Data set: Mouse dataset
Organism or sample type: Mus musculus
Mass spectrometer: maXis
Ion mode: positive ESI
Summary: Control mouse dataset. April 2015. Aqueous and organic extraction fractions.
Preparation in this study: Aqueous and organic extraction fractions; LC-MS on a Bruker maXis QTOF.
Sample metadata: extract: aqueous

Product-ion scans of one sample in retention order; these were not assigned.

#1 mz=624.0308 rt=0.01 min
<peaks>
mz:393.9698 int:4
mz:413.9756 int:2
mz:455.9853 int:2
mz:475.9918 int:4
mz:477.9882 int:5
mz:540.0038 int:14
mz:541.0071 int:2
mz:558.0149 int:5
mz:622.0292 int:100
mz:624.0328 int:3
</peaks>

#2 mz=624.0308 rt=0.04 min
<peaks>
mz:393.9702 int:3
mz:413.9759 int:2
mz:455.9874 int:4
mz:475.9935 int:3
mz:477.9874 int:6
mz:540.0054 int:14
mz:541.0060 int:2
mz:558.0161 int:4
mz:622.0284 int:100
mz:624.0334 int:3
</peaks>

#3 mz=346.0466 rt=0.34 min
<peaks>
mz:122.0685 int:13
mz:123.0520 int:16
mz:136.0615 int:100
mz:147.0738 int:9
mz:176.0343 int:9
mz:181.9810 int:11
mz:201.9346 int:10
mz:216.0606 int:9
mz:222.0267 int:12
mz:223.0242 int:10
</peaks>

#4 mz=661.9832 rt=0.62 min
<peaks>
mz:177.0308 int:23
mz:184.0984 int:20
mz:259.1140 int:26
mz:293.0966 int:29
mz:437.1515 int:44
mz:491.1716 int:23
mz:535.1221 int:20
mz:548.1880 int:23
mz:566.1973 int:100
mz:567.1956 int:27
</peaks>

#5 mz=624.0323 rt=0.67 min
<peaks>
mz:393.9715 int:2
mz:413.9787 int:2
mz:415.9702 int:2
mz:455.9860 int:2
mz:475.9907 int:4
mz:477.9879 int:6
mz:540.0056 int:13
mz:558.0158 int:5
mz:622.0298 int:100
mz:624.0345 int:3
</peaks>

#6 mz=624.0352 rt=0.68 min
<peaks>
mz:393.9691 int:4
mz:413.9775 int:2
mz:415.9715 int:2
mz:455.9860 int:3
mz:475.9950 int:2
mz:477.9890 int:6
mz:540.0043 int:13
mz:558.0148 int:4
mz:622.0293 int:100
mz:624.0351 int:3
</peaks>

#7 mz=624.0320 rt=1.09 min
<peaks>
mz:393.9698 int:3
mz:415.9713 int:2
mz:455.9859 int:2
mz:475.9910 int:3
mz:477.9875 int:5
mz:540.0045 int:13
mz:541.0068 int:2
mz:558.0158 int:4
mz:622.0287 int:100
mz:624.0343 int:3
</peaks>

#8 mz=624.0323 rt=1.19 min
<peaks>
mz:393.9703 int:2
mz:413.9751 int:2
mz:455.9859 int:3
mz:475.9920 int:3
mz:477.9873 int:5
mz:540.0043 int:10
mz:541.0067 int:2
mz:558.0165 int:4
mz:622.0285 int:100
mz:624.0310 int:2
</peaks>

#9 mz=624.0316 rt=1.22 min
<peaks>
mz:393.9696 int:2
mz:413.9740 int:2
mz:415.9732 int:2
mz:455.9875 int:2
mz:475.9923 int:3
mz:477.9887 int:5
mz:540.0055 int:11
mz:558.0162 int:4
mz:622.0284 int:100
mz:624.0303 int:3
</peaks>

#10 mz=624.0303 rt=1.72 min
<peaks>
mz:393.9698 int:3
mz:415.9733 int:2
mz:455.9839 int:3
mz:475.9916 int:4
mz:477.9889 int:4
mz:540.0049 int:12
mz:541.0077 int:2
mz:558.0159 int:5
mz:622.0284 int:100
mz:624.0311 int:3
</peaks>

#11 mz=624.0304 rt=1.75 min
<peaks>
mz:393.9693 int:4
mz:413.9757 int:3
mz:415.9715 int:3
mz:455.9868 int:3
mz:475.9932 int:4
mz:477.9887 int:5
mz:540.0040 int:13
mz:558.0137 int:5
mz:622.0284 int:100
mz:624.0344 int:3
</peaks>

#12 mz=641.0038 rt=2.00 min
<peaks>
mz:380.9537 int:55
mz:413.3713 int:57
mz:436.3541 int:75
mz:438.9522 int:65
mz:483.1214 int:56
mz:487.0138 int:58
mz:516.4147 int:61
mz:602.0223 int:100
mz:603.0167 int:61
mz:622.0291 int:65
</peaks>

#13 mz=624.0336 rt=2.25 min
<peaks>
mz:393.9693 int:3
mz:413.9768 int:2
mz:415.9688 int:2
mz:455.9887 int:3
mz:475.9915 int:3
mz:477.9885 int:4
mz:540.0048 int:14
mz:558.0163 int:5
mz:622.0283 int:100
mz:624.0301 int:3
</peaks>

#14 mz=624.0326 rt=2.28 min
<peaks>
mz:331.9516 int:2
mz:393.9677 int:2
mz:455.9867 int:3
mz:475.9937 int:3
mz:477.9885 int:5
mz:540.0051 int:11
mz:541.0073 int:2
mz:558.0150 int:5
mz:622.0284 int:100
mz:624.0293 int:3
</peaks>

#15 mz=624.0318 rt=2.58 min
<peaks>
mz:331.9532 int:2
mz:393.9702 int:4
mz:455.9875 int:3
mz:475.9897 int:3
mz:477.9882 int:5
mz:540.0054 int:11
mz:541.0070 int:2
mz:558.0137 int:5
mz:622.0284 int:100
mz:624.0306 int:3
</peaks>

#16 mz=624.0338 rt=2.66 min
<peaks>
mz:393.9682 int:3
mz:413.9756 int:3
mz:455.9878 int:3
mz:475.9964 int:3
mz:477.9890 int:5
mz:540.0047 int:14
mz:541.0066 int:2
mz:558.0173 int:4
mz:622.0288 int:100
mz:624.0295 int:3
</peaks>

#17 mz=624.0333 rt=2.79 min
<peaks>
mz:393.9693 int:2
mz:413.9757 int:2
mz:415.9690 int:2
mz:455.9863 int:3
mz:475.9922 int:3
mz:477.9886 int:5
mz:540.0044 int:15
mz:558.0148 int:4
mz:622.0284 int:100
mz:624.0288 int:3
</peaks>

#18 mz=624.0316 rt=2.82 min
<peaks>
mz:393.9700 int:4
mz:413.9751 int:2
mz:455.9850 int:3
mz:457.9803 int:2
mz:477.9889 int:5
mz:540.0052 int:13
mz:541.0099 int:2
mz:558.0161 int:5
mz:622.0282 int:100
mz:624.0327 int:3
</peaks>

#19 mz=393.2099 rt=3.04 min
<peaks>
mz:109.1469 int:7
mz:189.0023 int:7
mz:201.8773 int:7
mz:283.1036 int:9
mz:298.1154 int:7
mz:301.8451 int:7
mz:320.9981 int:7
mz:322.1917 int:7
mz:328.2557 int:8
mz:393.2078 int:100
</peaks>

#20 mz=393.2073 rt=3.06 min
<peaks>
mz:110.0718 int:8
mz:149.0222 int:13
mz:260.1194 int:8
mz:264.0728 int:9
mz:270.9671 int:8
mz:309.1501 int:13
mz:310.1517 int:9
mz:342.7749 int:8
mz:358.2536 int:10
mz:393.2075 int:100
</peaks>

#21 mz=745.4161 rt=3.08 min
<peaks>
mz:243.1245 int:11
mz:253.1648 int:10
mz:357.2143 int:12
mz:361.1927 int:9
mz:399.2292 int:16
mz:498.3051 int:10
mz:622.0203 int:12
mz:705.9675 int:8
mz:729.8616 int:8
mz:745.4190 int:100
</peaks>

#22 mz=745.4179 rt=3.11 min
<peaks>
mz:225.1188 int:8
mz:248.1199 int:10
mz:253.1677 int:21
mz:399.2242 int:12
mz:571.3380 int:8
mz:643.9875 int:7
mz:674.8022 int:7
mz:727.3845 int:8
mz:728.4061 int:8
mz:745.4211 int:100
</peaks>

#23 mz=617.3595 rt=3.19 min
<peaks>
mz:340.1926 int:13
mz:371.2384 int:16
mz:399.2330 int:23
mz:400.2430 int:14
mz:475.9965 int:15
mz:498.3008 int:19
mz:540.0016 int:61
mz:558.0179 int:22
mz:599.3568 int:15
mz:617.3608 int:100
</peaks>

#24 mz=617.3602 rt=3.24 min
<peaks>
mz:156.0771 int:33
mz:225.1162 int:27
mz:274.9318 int:28
mz:413.9764 int:36
mz:455.9790 int:35
mz:475.9916 int:30
mz:477.9967 int:30
mz:540.0085 int:100
mz:558.0125 int:37
mz:617.3618 int:76
</peaks>

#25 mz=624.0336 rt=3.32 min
<peaks>
mz:331.9529 int:3
mz:393.9691 int:3
mz:415.9712 int:3
mz:455.9867 int:3
mz:475.9916 int:4
mz:477.9878 int:5
mz:540.0051 int:14
mz:558.0155 int:4
mz:622.0288 int:100
mz:624.0336 int:2
</peaks>

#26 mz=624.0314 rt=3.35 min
<peaks>
mz:393.9690 int:4
mz:413.9757 int:3
mz:415.9715 int:2
mz:455.9870 int:3
mz:475.9919 int:3
mz:477.9887 int:6
mz:540.0053 int:14
mz:558.0139 int:4
mz:622.0281 int:100
mz:624.0336 int:3
</peaks>

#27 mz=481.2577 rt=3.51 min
<peaks>
mz:98.0598 int:15
mz:159.0976 int:12
mz:185.0504 int:11
mz:216.0955 int:17
mz:269.9915 int:13
mz:298.1152 int:23
mz:352.1603 int:13
mz:425.2260 int:12
mz:453.7861 int:12
mz:481.2625 int:100
</peaks>

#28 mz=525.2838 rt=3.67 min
<peaks>
mz:156.0746 int:12
mz:195.1142 int:9
mz:197.1238 int:9
mz:307.1270 int:9
mz:380.0570 int:9
mz:395.1265 int:9
mz:468.1517 int:9
mz:499.2469 int:9
mz:513.5964 int:10
mz:525.2877 int:100
</peaks>

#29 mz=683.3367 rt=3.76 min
<peaks>
mz:244.1259 int:17
mz:261.1597 int:27
mz:388.1859 int:20
mz:455.9894 int:18
mz:472.2387 int:17
mz:498.9937 int:15
mz:615.8226 int:16
mz:622.0312 int:100
mz:623.0284 int:26
mz:644.3045 int:19
</peaks>

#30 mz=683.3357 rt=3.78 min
<peaks>
mz:110.0804 int:18
mz:129.1029 int:20
mz:136.0728 int:17
mz:147.1096 int:16
mz:228.1364 int:14
mz:261.1590 int:17
mz:622.0260 int:100
mz:623.0274 int:22
mz:644.7959 int:24
mz:661.2994 int:15
</peaks>

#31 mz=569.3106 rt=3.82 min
<peaks>
mz:129.1024 int:23
mz:198.9807 int:17
mz:237.1444 int:18
mz:245.0989 int:16
mz:295.1537 int:17
mz:344.0767 int:17
mz:408.1496 int:25
mz:556.2629 int:17
mz:563.2742 int:17
mz:569.3112 int:100
</peaks>

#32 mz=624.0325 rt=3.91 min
<peaks>
mz:393.9689 int:3
mz:413.9734 int:2
mz:415.9720 int:2
mz:455.9870 int:2
mz:475.9922 int:3
mz:477.9874 int:5
mz:540.0049 int:12
mz:558.0135 int:5
mz:622.0288 int:100
mz:624.0301 int:3
</peaks>

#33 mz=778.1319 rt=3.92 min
<peaks>
mz:129.1019 int:33
mz:133.0586 int:51
mz:187.0709 int:54
mz:227.0638 int:100
mz:244.0903 int:54
mz:245.0730 int:54
mz:258.1112 int:43
mz:288.1198 int:32
mz:316.1130 int:100
mz:387.1515 int:50
</peaks>

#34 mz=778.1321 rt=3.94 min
<peaks>
mz:133.0597 int:36
mz:143.1173 int:25
mz:215.1020 int:25
mz:227.0653 int:100
mz:228.0705 int:23
mz:245.0787 int:44
mz:288.1190 int:39
mz:316.1113 int:77
mz:317.1148 int:35
mz:387.1498 int:38
</peaks>

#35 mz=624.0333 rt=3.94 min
<peaks>
mz:331.9537 int:2
mz:393.9696 int:3
mz:413.9776 int:3
mz:415.9710 int:2
mz:475.9913 int:3
mz:477.9875 int:4
mz:540.0048 int:13
mz:558.0176 int:4
mz:622.0289 int:100
mz:624.0303 int:3
</peaks>

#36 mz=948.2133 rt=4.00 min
<peaks>
mz:189.0836 int:19
mz:227.0643 int:20
mz:245.0756 int:25
mz:246.0751 int:21
mz:288.1173 int:30
mz:316.1108 int:100
mz:387.1488 int:54
mz:486.2128 int:25
mz:726.3758 int:29
mz:814.3976 int:21
</peaks>

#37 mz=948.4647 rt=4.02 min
<peaks>
mz:227.0634 int:59
mz:245.0782 int:47
mz:252.1027 int:19
mz:301.1498 int:19
mz:316.1126 int:100
mz:317.1180 int:20
mz:387.1484 int:59
mz:388.1530 int:19
mz:452.2402 int:18
mz:486.2182 int:25
</peaks>

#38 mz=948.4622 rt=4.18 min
<peaks>
mz:143.1172 int:13
mz:187.0728 int:27
mz:227.0662 int:43
mz:245.0755 int:36
mz:288.1194 int:25
mz:301.1515 int:12
mz:316.1118 int:100
mz:317.1133 int:14
mz:387.1487 int:62
mz:486.2107 int:13
</peaks>

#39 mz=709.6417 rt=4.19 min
<peaks>
mz:106.0505 int:30
mz:129.1008 int:100
mz:183.1503 int:26
mz:213.0880 int:31
mz:215.1387 int:34
mz:257.1264 int:30
mz:544.1987 int:28
mz:585.2385 int:29
mz:602.2809 int:26
mz:638.3450 int:35
</peaks>

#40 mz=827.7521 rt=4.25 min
<peaks>
mz:129.1022 int:100
mz:183.1491 int:36
mz:213.0877 int:39
mz:226.1164 int:32
mz:241.1422 int:27
mz:244.1283 int:47
mz:416.1745 int:24
mz:677.3427 int:24
mz:764.8698 int:31
mz:778.3652 int:31
</peaks>

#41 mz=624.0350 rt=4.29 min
<peaks>
mz:393.9680 int:2
mz:413.9751 int:2
mz:415.9691 int:2
mz:455.9846 int:2
mz:475.9922 int:3
mz:477.9884 int:5
mz:540.0053 int:13
mz:558.0161 int:4
mz:622.0285 int:100
mz:624.0311 int:2
</peaks>

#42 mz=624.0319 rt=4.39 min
<peaks>
mz:331.9532 int:1
mz:393.9708 int:3
mz:413.9761 int:2
mz:455.9861 int:2
mz:475.9933 int:4
mz:477.9875 int:5
mz:540.0046 int:13
mz:558.0129 int:6
mz:622.0286 int:100
mz:624.0324 int:3
</peaks>

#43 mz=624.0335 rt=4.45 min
<peaks>
mz:331.9527 int:2
mz:393.9708 int:3
mz:413.9745 int:2
mz:455.9864 int:3
mz:475.9912 int:3
mz:477.9888 int:6
mz:540.0043 int:14
mz:558.0156 int:6
mz:622.0288 int:100
mz:624.0302 int:3
</peaks>

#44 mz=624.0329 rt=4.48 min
<peaks>
mz:393.9688 int:3
mz:413.9760 int:3
mz:415.9722 int:2
mz:455.9868 int:3
mz:475.9917 int:2
mz:477.9886 int:6
mz:540.0051 int:12
mz:558.0154 int:4
mz:622.0281 int:100
mz:624.0317 int:2
</peaks>

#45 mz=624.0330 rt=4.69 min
<peaks>
mz:393.9682 int:3
mz:413.9774 int:2
mz:455.9852 int:2
mz:475.9893 int:4
mz:477.9886 int:5
mz:540.0049 int:12
mz:541.0064 int:2
mz:558.0161 int:4
mz:622.0287 int:100
mz:624.0335 int:3
</peaks>

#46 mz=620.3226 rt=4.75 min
<peaks>
mz:331.9526 int:9
mz:393.9703 int:25
mz:413.9733 int:15
mz:415.9728 int:15
mz:455.9879 int:19
mz:457.9834 int:13
mz:475.9938 int:25
mz:477.9876 int:27
mz:540.0049 int:100
mz:558.0144 int:41
</peaks>

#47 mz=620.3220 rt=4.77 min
<peaks>
mz:331.9527 int:11
mz:393.9712 int:17
mz:413.9745 int:11
mz:415.9688 int:16
mz:455.9865 int:11
mz:475.9917 int:20
mz:477.9869 int:31
mz:540.0042 int:100
mz:541.0048 int:10
mz:558.0159 int:38
</peaks>

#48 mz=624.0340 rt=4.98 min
<peaks>
mz:331.9518 int:2
mz:393.9690 int:5
mz:413.9783 int:2
mz:455.9867 int:3
mz:475.9934 int:3
mz:477.9889 int:6
mz:540.0054 int:14
mz:558.0170 int:4
mz:622.0288 int:100
mz:624.0303 int:2
</peaks>

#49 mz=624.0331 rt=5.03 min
<peaks>
mz:331.9535 int:2
mz:393.9700 int:2
mz:415.9724 int:2
mz:455.9864 int:3
mz:475.9938 int:2
mz:477.9892 int:5
mz:540.0055 int:11
mz:558.0159 int:4
mz:622.0289 int:100
mz:624.0317 int:2
</peaks>

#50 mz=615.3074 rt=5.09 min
<peaks>
mz:518.4301 int:100
mz:519.4316 int:59
mz:520.2889 int:19
mz:536.4415 int:60
mz:537.4416 int:27
mz:538.1874 int:36
mz:554.2129 int:33
mz:554.2543 int:27
mz:572.2266 int:25
mz:574.1948 int:22
</peaks>

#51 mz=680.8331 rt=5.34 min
<peaks>
mz:173.0981 int:15
mz:199.1082 int:16
mz:227.1013 int:13
mz:235.1088 int:14
mz:356.1398 int:17
mz:455.2142 int:15
mz:545.2774 int:16
mz:619.2448 int:22
mz:622.0252 int:100
mz:623.0368 int:25
</peaks>

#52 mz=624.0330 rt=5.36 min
<peaks>
mz:393.9682 int:3
mz:413.9752 int:2
mz:415.9716 int:2
mz:455.9887 int:3
mz:475.9930 int:3
mz:477.9868 int:5
mz:540.0056 int:11
mz:558.0151 int:5
mz:622.0286 int:100
mz:624.0324 int:2
</peaks>

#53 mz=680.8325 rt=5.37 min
<peaks>
mz:159.0800 int:17
mz:199.1080 int:18
mz:201.0901 int:17
mz:227.1023 int:16
mz:235.1054 int:25
mz:243.1284 int:19
mz:259.0958 int:18
mz:526.2493 int:27
mz:622.0287 int:100
mz:623.0273 int:15
</peaks>

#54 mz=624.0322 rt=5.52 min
<peaks>
mz:393.9720 int:3
mz:413.9737 int:3
mz:415.9730 int:2
mz:455.9877 int:3
mz:475.9925 int:3
mz:477.9895 int:6
mz:540.0045 int:15
mz:541.0077 int:3
mz:558.0145 int:5
mz:622.0288 int:100
</peaks>

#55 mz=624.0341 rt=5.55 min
<peaks>
mz:331.9537 int:2
mz:393.9701 int:3
mz:415.9709 int:2
mz:455.9865 int:3
mz:475.9928 int:2
mz:477.9895 int:4
mz:540.0051 int:12
mz:558.0172 int:5
mz:622.0291 int:100
mz:624.0323 int:3
</peaks>

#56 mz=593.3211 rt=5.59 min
<peaks>
mz:207.1051 int:15
mz:255.0181 int:14
mz:343.1645 int:100
mz:344.1693 int:68
mz:345.1720 int:22
mz:412.1016 int:18
mz:469.2769 int:20
mz:495.3101 int:14
mz:507.5701 int:14
mz:591.3185 int:26
</peaks>

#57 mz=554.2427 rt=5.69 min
<peaks>
mz:106.0543 int:3
mz:500.2055 int:5
mz:501.2230 int:5
mz:502.2461 int:4
mz:518.2177 int:8
mz:536.2368 int:16
mz:536.3538 int:5
mz:537.2369 int:6
mz:552.3952 int:4
mz:554.2426 int:100
</peaks>

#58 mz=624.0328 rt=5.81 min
<peaks>
mz:393.9710 int:4
mz:413.9750 int:2
mz:415.9714 int:2
mz:455.9860 int:2
mz:475.9903 int:3
mz:477.9893 int:5
mz:540.0058 int:11
mz:558.0173 int:4
mz:622.0284 int:100
mz:624.0316 int:2
</peaks>

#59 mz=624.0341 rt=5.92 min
<peaks>
mz:331.9518 int:2
mz:393.9703 int:4
mz:455.9878 int:3
mz:475.9925 int:4
mz:477.9883 int:6
mz:540.0042 int:15
mz:541.0079 int:2
mz:558.0154 int:5
mz:622.0288 int:100
mz:624.0308 int:3
</peaks>

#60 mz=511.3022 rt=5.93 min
<peaks>
mz:143.0821 int:8
mz:212.0840 int:7
mz:254.0783 int:7
mz:319.9896 int:8
mz:379.0992 int:7
mz:411.2415 int:7
mz:413.2642 int:100
mz:414.2677 int:20
mz:431.2712 int:10
mz:511.2963 int:15
</peaks>

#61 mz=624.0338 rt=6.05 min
<peaks>
mz:393.9677 int:3
mz:413.9762 int:2
mz:415.9715 int:2
mz:455.9865 int:3
mz:475.9926 int:4
mz:477.9883 int:5
mz:540.0047 int:16
mz:558.0146 int:4
mz:622.0285 int:100
mz:624.0321 int:3
</peaks>

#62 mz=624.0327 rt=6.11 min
<peaks>
mz:393.9702 int:3
mz:415.9703 int:3
mz:455.9867 int:3
mz:475.9930 int:4
mz:477.9868 int:6
mz:540.0037 int:15
mz:541.0076 int:2
mz:558.0139 int:5
mz:622.0283 int:100
mz:624.0309 int:3
</peaks>

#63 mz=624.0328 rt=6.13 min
<peaks>
mz:393.9716 int:3
mz:413.9783 int:2
mz:455.9871 int:3
mz:475.9934 int:4
mz:477.9873 int:7
mz:540.0070 int:12
mz:541.0065 int:2
mz:558.0159 int:5
mz:622.0294 int:100
mz:624.0347 int:2
</peaks>

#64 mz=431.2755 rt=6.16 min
<peaks>
mz:131.0868 int:10
mz:146.0312 int:18
mz:223.0904 int:16
mz:251.0452 int:9
mz:285.0390 int:9
mz:295.8790 int:9
mz:319.2425 int:13
mz:370.2085 int:14
mz:373.2744 int:12
mz:431.2759 int:100
</peaks>

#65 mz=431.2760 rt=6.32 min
<peaks>
mz:131.0005 int:17
mz:184.0833 int:17
mz:198.1507 int:18
mz:271.1997 int:17
mz:353.2457 int:23
mz:355.2608 int:32
mz:356.2695 int:22
mz:409.1879 int:21
mz:429.2628 int:100
mz:431.2702 int:61
</peaks>

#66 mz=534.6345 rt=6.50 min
<peaks>
mz:356.1267 int:15
mz:429.2306 int:41
mz:430.2299 int:19
mz:447.2383 int:96
mz:448.2484 int:41
mz:465.2525 int:100
mz:466.2440 int:16
mz:467.2615 int:19
mz:483.2588 int:21
mz:511.2525 int:20
</peaks>

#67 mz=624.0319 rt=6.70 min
<peaks>
mz:331.9529 int:2
mz:393.9710 int:3
mz:415.9718 int:2
mz:455.9871 int:3
mz:475.9938 int:3
mz:477.9878 int:6
mz:540.0062 int:15
mz:558.0167 int:5
mz:622.0287 int:100
mz:624.0316 int:2
</peaks>

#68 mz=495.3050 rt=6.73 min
<peaks>
mz:253.0907 int:7
mz:267.0792 int:7
mz:271.0850 int:13
mz:344.0677 int:7
mz:347.0105 int:8
mz:357.1378 int:9
mz:411.2197 int:11
mz:425.2919 int:7
mz:459.2592 int:8
mz:495.3066 int:100
</peaks>

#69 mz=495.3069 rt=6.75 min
<peaks>
mz:138.0658 int:13
mz:163.1473 int:13
mz:267.0566 int:15
mz:282.0666 int:13
mz:344.9598 int:13
mz:377.0873 int:14
mz:388.0842 int:13
mz:403.1657 int:13
mz:479.2888 int:16
mz:495.3046 int:100
</peaks>

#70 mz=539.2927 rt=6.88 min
<peaks>
mz:184.0738 int:20
mz:440.3253 int:16
mz:447.2489 int:35
mz:466.2551 int:17
mz:467.2492 int:18
mz:495.3044 int:23
mz:497.3186 int:17
mz:499.3316 int:19
mz:500.7602 int:17
mz:539.2938 int:100
</peaks>

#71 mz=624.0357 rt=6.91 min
<peaks>
mz:393.9711 int:3
mz:415.9723 int:2
mz:455.9847 int:3
mz:475.9908 int:4
mz:477.9875 int:4
mz:540.0058 int:12
mz:541.0100 int:2
mz:558.0142 int:5
mz:622.0289 int:100
mz:624.0343 int:2
</peaks>

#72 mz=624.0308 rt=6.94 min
<peaks>
mz:393.9723 int:3
mz:413.9761 int:2
mz:455.9870 int:2
mz:475.9938 int:3
mz:477.9896 int:5
mz:540.0048 int:14
mz:541.0067 int:2
mz:558.0132 int:4
mz:622.0293 int:100
mz:624.0361 int:2
</peaks>

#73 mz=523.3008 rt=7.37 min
<peaks>
mz:177.0362 int:13
mz:231.1362 int:13
mz:380.6512 int:13
mz:383.3780 int:14
mz:405.2584 int:13
mz:461.3174 int:17
mz:481.3190 int:15
mz:483.3394 int:63
mz:484.3399 int:17
mz:523.3062 int:100
</peaks>

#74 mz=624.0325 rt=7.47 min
<peaks>
mz:393.9678 int:3
mz:413.9777 int:2
mz:455.9843 int:3
mz:475.9939 int:3
mz:477.9882 int:5
mz:540.0056 int:14
mz:541.0059 int:2
mz:558.0140 int:5
mz:622.0287 int:100
mz:624.0334 int:3
</peaks>

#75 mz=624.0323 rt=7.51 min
<peaks>
mz:393.9709 int:4
mz:413.9749 int:2
mz:415.9734 int:3
mz:455.9857 int:2
mz:475.9895 int:5
mz:477.9867 int:6
mz:540.0052 int:12
mz:558.0153 int:4
mz:622.0287 int:100
mz:624.0355 int:4
</peaks>

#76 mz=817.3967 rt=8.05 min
<peaks>
mz:184.0688 int:41
mz:203.0145 int:31
mz:241.0307 int:15
mz:357.3487 int:17
mz:361.0379 int:100
mz:362.0365 int:27
mz:377.0306 int:13
mz:379.0519 int:13
mz:629.5667 int:15
mz:817.4055 int:78
</peaks>

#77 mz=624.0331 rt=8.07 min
<peaks>
mz:393.9691 int:2
mz:413.9772 int:3
mz:455.9862 int:3
mz:475.9955 int:3
mz:477.9896 int:6
mz:540.0059 int:15
mz:541.0078 int:2
mz:558.0153 int:5
mz:622.0293 int:100
mz:624.0346 int:4
</peaks>

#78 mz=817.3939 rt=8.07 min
<peaks>
mz:141.0210 int:15
mz:184.0695 int:53
mz:205.1909 int:17
mz:361.0363 int:100
mz:362.0350 int:16
mz:377.0241 int:27
mz:496.7426 int:16
mz:744.4620 int:15
mz:815.3733 int:30
mz:817.3969 int:46
</peaks>

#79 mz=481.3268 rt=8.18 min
<peaks>
mz:184.0717 int:48
mz:185.0741 int:8
mz:209.0144 int:4
mz:279.1096 int:4
mz:293.0753 int:4
mz:300.2602 int:4
mz:344.2394 int:5
mz:439.3506 int:7
mz:458.2065 int:4
mz:481.3266 int:100
</peaks>

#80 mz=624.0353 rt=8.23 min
<peaks>
mz:331.9553 int:2
mz:393.9706 int:3
mz:413.9768 int:3
mz:455.9834 int:3
mz:475.9955 int:3
mz:477.9872 int:6
mz:540.0051 int:12
mz:558.0147 int:4
mz:622.0289 int:100
mz:624.0340 int:4
</peaks>

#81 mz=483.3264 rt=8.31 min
<peaks>
mz:104.1059 int:23
mz:105.1072 int:8
mz:124.9987 int:9
mz:184.0728 int:100
mz:185.0774 int:8
mz:299.2569 int:6
mz:439.3639 int:4
mz:464.3136 int:6
mz:481.3293 int:7
mz:483.3288 int:5
</peaks>

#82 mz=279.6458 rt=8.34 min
<peaks>
mz:124.9977 int:33
mz:136.9291 int:67
mz:153.0231 int:22
mz:154.9403 int:22
mz:183.9107 int:23
mz:184.0711 int:100
mz:192.9585 int:31
mz:216.1234 int:22
mz:228.9400 int:22
mz:240.0969 int:24
</peaks>

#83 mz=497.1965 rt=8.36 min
<peaks>
mz:104.1067 int:31
mz:135.1188 int:22
mz:164.0058 int:18
mz:184.0716 int:100
mz:185.0747 int:18
mz:313.2683 int:24
mz:337.2664 int:17
mz:479.1918 int:28
mz:495.3048 int:43
mz:497.1994 int:25
</peaks>

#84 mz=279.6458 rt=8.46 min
<peaks>
mz:104.1080 int:22
mz:112.9907 int:31
mz:118.9196 int:45
mz:124.9988 int:30
mz:136.9300 int:74
mz:154.9432 int:37
mz:162.9458 int:60
mz:180.9562 int:38
mz:184.0727 int:100
mz:210.9686 int:24
</peaks>

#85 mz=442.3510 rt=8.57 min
<peaks>
mz:121.1012 int:16
mz:145.0490 int:17
mz:175.1497 int:23
mz:189.1611 int:17
mz:191.1472 int:11
mz:210.9757 int:10
mz:213.1550 int:12
mz:241.1942 int:11
mz:365.2606 int:11
mz:442.3513 int:100
</peaks>

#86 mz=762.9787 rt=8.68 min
<peaks>
mz:104.1072 int:100
mz:184.0717 int:69
mz:313.2713 int:17
mz:459.2474 int:36
mz:478.3333 int:16
mz:485.7725 int:17
mz:496.3379 int:18
mz:515.3136 int:41
mz:515.8115 int:20
mz:518.3209 int:35
</peaks>

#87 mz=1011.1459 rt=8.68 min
<peaks>
mz:104.1071 int:26
mz:184.0727 int:3
mz:459.2481 int:35
mz:460.2490 int:6
mz:496.3400 int:4
mz:510.3542 int:4
mz:518.3204 int:100
mz:519.3230 int:20
mz:762.9820 int:2
mz:1011.1459 int:3
</peaks>

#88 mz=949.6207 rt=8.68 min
<peaks>
mz:104.1058 int:13
mz:184.0715 int:26
mz:185.0733 int:3
mz:459.2449 int:2
mz:478.3310 int:7
mz:496.3386 int:100
mz:497.3412 int:35
mz:498.3439 int:6
mz:518.3203 int:4
mz:519.3265 int:3
</peaks>

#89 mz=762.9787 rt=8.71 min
<peaks>
mz:104.1071 int:81
mz:184.0735 int:100
mz:459.2487 int:34
mz:478.3342 int:15
mz:496.3379 int:18
mz:497.3379 int:15
mz:515.3124 int:22
mz:515.8149 int:28
mz:518.3194 int:40
mz:762.9810 int:16
</peaks>

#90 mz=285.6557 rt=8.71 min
<peaks>
mz:104.1060 int:27
mz:112.9904 int:34
mz:118.9196 int:23
mz:124.9969 int:21
mz:135.9212 int:16
mz:136.9302 int:50
mz:162.9448 int:24
mz:180.9570 int:28
mz:184.0732 int:100
mz:210.9668 int:30
</peaks>

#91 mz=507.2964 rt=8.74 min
<peaks>
mz:104.1066 int:51
mz:184.0731 int:100
mz:192.9580 int:23
mz:210.9629 int:21
mz:313.2717 int:34
mz:339.2876 int:22
mz:363.2892 int:31
mz:364.2896 int:26
mz:449.1907 int:23
mz:459.2168 int:22
</peaks>

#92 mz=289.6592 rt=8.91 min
<peaks>
mz:112.9926 int:39
mz:136.9284 int:63
mz:145.0196 int:29
mz:154.9398 int:32
mz:166.0604 int:29
mz:184.0726 int:100
mz:192.9566 int:44
mz:196.9332 int:26
mz:213.9531 int:25
mz:255.9988 int:26
</peaks>

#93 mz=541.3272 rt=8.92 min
<peaks>
mz:104.1061 int:22
mz:146.9808 int:18
mz:184.0726 int:16
mz:265.2448 int:3
mz:339.2872 int:15
mz:340.2937 int:3
mz:441.2376 int:4
mz:485.2618 int:100
mz:486.2642 int:11
mz:504.3389 int:6
</peaks>

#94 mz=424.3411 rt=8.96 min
<peaks>
mz:109.0979 int:10
mz:133.1008 int:11
mz:136.9308 int:9
mz:139.1078 int:11
mz:144.1016 int:13
mz:193.1580 int:13
mz:263.2378 int:10
mz:335.1855 int:11
mz:337.1989 int:14
mz:424.3398 int:100
</peaks>

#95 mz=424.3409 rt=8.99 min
<peaks>
mz:95.0866 int:16
mz:119.0860 int:11
mz:144.0983 int:16
mz:162.9516 int:16
mz:163.0202 int:11
mz:184.0746 int:18
mz:219.2063 int:10
mz:239.1269 int:10
mz:335.1923 int:10
mz:424.3392 int:100
</peaks>

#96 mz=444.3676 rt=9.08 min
<peaks>
mz:135.1165 int:13
mz:144.1005 int:24
mz:145.0479 int:19
mz:177.1680 int:15
mz:184.0742 int:15
mz:323.2249 int:12
mz:359.2594 int:11
mz:367.2762 int:13
mz:442.3621 int:15
mz:444.3655 int:100
</peaks>

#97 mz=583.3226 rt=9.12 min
<peaks>
mz:98.9841 int:17
mz:104.1054 int:10
mz:155.0090 int:100
mz:184.0730 int:40
mz:185.0739 int:8
mz:242.0830 int:8
mz:317.0645 int:9
mz:341.3017 int:45
mz:342.3073 int:17
mz:429.3128 int:8
</peaks>

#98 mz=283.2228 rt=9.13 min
<peaks>
mz:73.9964 int:10
mz:97.0201 int:10
mz:109.1055 int:9
mz:128.0648 int:8
mz:136.9292 int:21
mz:141.0659 int:9
mz:172.9554 int:8
mz:225.1363 int:8
mz:255.2156 int:8
mz:281.2923 int:100
</peaks>

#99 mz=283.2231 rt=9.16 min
<peaks>
mz:116.9757 int:11
mz:136.9311 int:22
mz:155.0842 int:11
mz:156.9736 int:13
mz:192.9548 int:18
mz:193.0570 int:11
mz:226.9705 int:19
mz:231.7447 int:21
mz:281.2937 int:100
mz:283.2253 int:13
</peaks>

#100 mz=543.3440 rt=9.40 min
<peaks>
mz:104.1071 int:37
mz:146.9819 int:16
mz:184.0737 int:7
mz:341.3027 int:17
mz:443.2550 int:4
mz:477.2277 int:7
mz:487.2784 int:100
mz:488.2805 int:8
mz:506.3577 int:7
mz:507.3604 int:4
</peaks>

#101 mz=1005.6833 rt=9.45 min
<peaks>
mz:104.1061 int:11
mz:184.0724 int:21
mz:482.3223 int:6
mz:487.2774 int:8
mz:506.3619 int:6
mz:524.3701 int:100
mz:525.3697 int:30
mz:526.3752 int:5
mz:546.3497 int:18
mz:547.3539 int:8
</peaks>

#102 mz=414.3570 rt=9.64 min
<peaks>
mz:124.9978 int:39
mz:144.1034 int:25
mz:164.0140 int:24
mz:184.0793 int:20
mz:192.9503 int:21
mz:301.1645 int:20
mz:321.2121 int:40
mz:337.2020 int:33
mz:339.2220 int:53
mz:414.3550 int:100
</peaks>

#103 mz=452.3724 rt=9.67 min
<peaks>
mz:155.0074 int:14
mz:175.1426 int:30
mz:183.0364 int:20
mz:184.0746 int:21
mz:192.9714 int:13
mz:195.9716 int:19
mz:299.3297 int:13
mz:353.2408 int:13
mz:376.6593 int:13
mz:452.3700 int:100
</peaks>

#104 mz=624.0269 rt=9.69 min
<peaks>
mz:331.9507 int:2
mz:393.9691 int:3
mz:413.9728 int:2
mz:455.9852 int:3
mz:475.9962 int:4
mz:477.9898 int:5
mz:540.0056 int:13
mz:541.0068 int:2
mz:558.0160 int:5
mz:622.0287 int:100
</peaks>

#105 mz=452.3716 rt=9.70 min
<peaks>
mz:95.0866 int:13
mz:97.1045 int:15
mz:118.9211 int:16
mz:144.1020 int:20
mz:184.0754 int:13
mz:204.9515 int:11
mz:241.1456 int:12
mz:313.2755 int:11
mz:321.1996 int:15
mz:452.3713 int:100
</peaks>

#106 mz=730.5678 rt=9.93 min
<peaks>
mz:121.0998 int:9
mz:184.0724 int:100
mz:185.0719 int:19
mz:307.2951 int:8
mz:337.2693 int:15
mz:339.2889 int:51
mz:392.3007 int:9
mz:464.3534 int:9
mz:467.3718 int:8
mz:591.5474 int:9
</peaks>

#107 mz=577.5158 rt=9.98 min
<peaks>
mz:104.1074 int:29
mz:136.0480 int:17
mz:141.0919 int:18
mz:184.0737 int:56
mz:239.2363 int:25
mz:321.0124 int:18
mz:349.0787 int:16
mz:383.7131 int:17
mz:575.4052 int:100
mz:577.5107 int:20
</peaks>

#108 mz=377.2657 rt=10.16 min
<peaks>
mz:108.0910 int:13
mz:149.0981 int:13
mz:187.1465 int:14
mz:190.1726 int:13
mz:201.1577 int:13
mz:269.2349 int:24
mz:319.1954 int:13
mz:337.2045 int:17
mz:338.1982 int:20
mz:377.2614 int:100
</peaks>

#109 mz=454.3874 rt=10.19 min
<peaks>
mz:123.1114 int:11
mz:144.1000 int:11
mz:184.0674 int:10
mz:203.1769 int:10
mz:261.0415 int:10
mz:293.2862 int:10
mz:319.1937 int:12
mz:337.2059 int:32
mz:339.2128 int:10
mz:454.3875 int:100
</peaks>

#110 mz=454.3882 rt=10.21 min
<peaks>
mz:133.1068 int:15
mz:136.9306 int:10
mz:144.1004 int:14
mz:153.1319 int:10
mz:191.1784 int:15
mz:203.1794 int:10
mz:210.9721 int:11
mz:319.1945 int:20
mz:337.2045 int:18
mz:454.3878 int:100
</peaks>

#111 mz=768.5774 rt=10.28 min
<peaks>
mz:146.9803 int:37
mz:184.0720 int:100
mz:195.0008 int:18
mz:563.5341 int:30
mz:586.5205 int:18
mz:627.5232 int:24
mz:707.4937 int:19
mz:709.5071 int:60
mz:710.5165 int:36
mz:768.5847 int:66
</peaks>

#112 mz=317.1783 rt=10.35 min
<peaks>
mz:105.0689 int:13
mz:111.9826 int:9
mz:121.1036 int:12
mz:124.9952 int:9
mz:137.0924 int:10
mz:161.0165 int:8
mz:163.0127 int:8
mz:193.0876 int:9
mz:246.1160 int:8
mz:317.1774 int:100
</peaks>

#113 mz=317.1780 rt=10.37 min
<peaks>
mz:111.9806 int:16
mz:131.0838 int:15
mz:148.1109 int:12
mz:153.0174 int:12
mz:179.0813 int:13
mz:184.0720 int:16
mz:227.0967 int:15
mz:253.1154 int:12
mz:261.1115 int:16
mz:317.1783 int:100
</peaks>

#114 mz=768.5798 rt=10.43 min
<peaks>
mz:146.9819 int:39
mz:184.0728 int:100
mz:185.0708 int:14
mz:563.5407 int:27
mz:585.5256 int:12
mz:627.5385 int:30
mz:707.4921 int:13
mz:709.5125 int:66
mz:710.5134 int:22
mz:768.5843 int:42
</peaks>

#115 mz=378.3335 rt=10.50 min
<peaks>
mz:104.1123 int:13
mz:184.0726 int:53
mz:185.0723 int:17
mz:208.2153 int:12
mz:264.2655 int:18
mz:265.2768 int:13
mz:301.2127 int:15
mz:317.1790 int:15
mz:376.3687 int:15
mz:378.3325 int:100
</peaks>

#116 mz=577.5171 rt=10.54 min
<peaks>
mz:154.9381 int:15
mz:184.0746 int:100
mz:185.0782 int:21
mz:323.1956 int:30
mz:339.2148 int:19
mz:341.2329 int:20
mz:357.2358 int:15
mz:506.3437 int:26
mz:561.4017 int:20
mz:577.5189 int:45
</peaks>

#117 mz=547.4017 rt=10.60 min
<peaks>
mz:184.0720 int:17
mz:293.1768 int:88
mz:294.1777 int:12
mz:311.1881 int:100
mz:312.1944 int:19
mz:329.1994 int:32
mz:330.2061 int:14
mz:409.3677 int:10
mz:507.3612 int:11
mz:545.3921 int:9
</peaks>

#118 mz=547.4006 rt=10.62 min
<peaks>
mz:184.0719 int:21
mz:293.1786 int:100
mz:311.1898 int:79
mz:329.1964 int:46
mz:339.2232 int:25
mz:504.3361 int:21
mz:521.2600 int:26
mz:545.3701 int:24
mz:545.3771 int:23
mz:545.4096 int:23
</peaks>
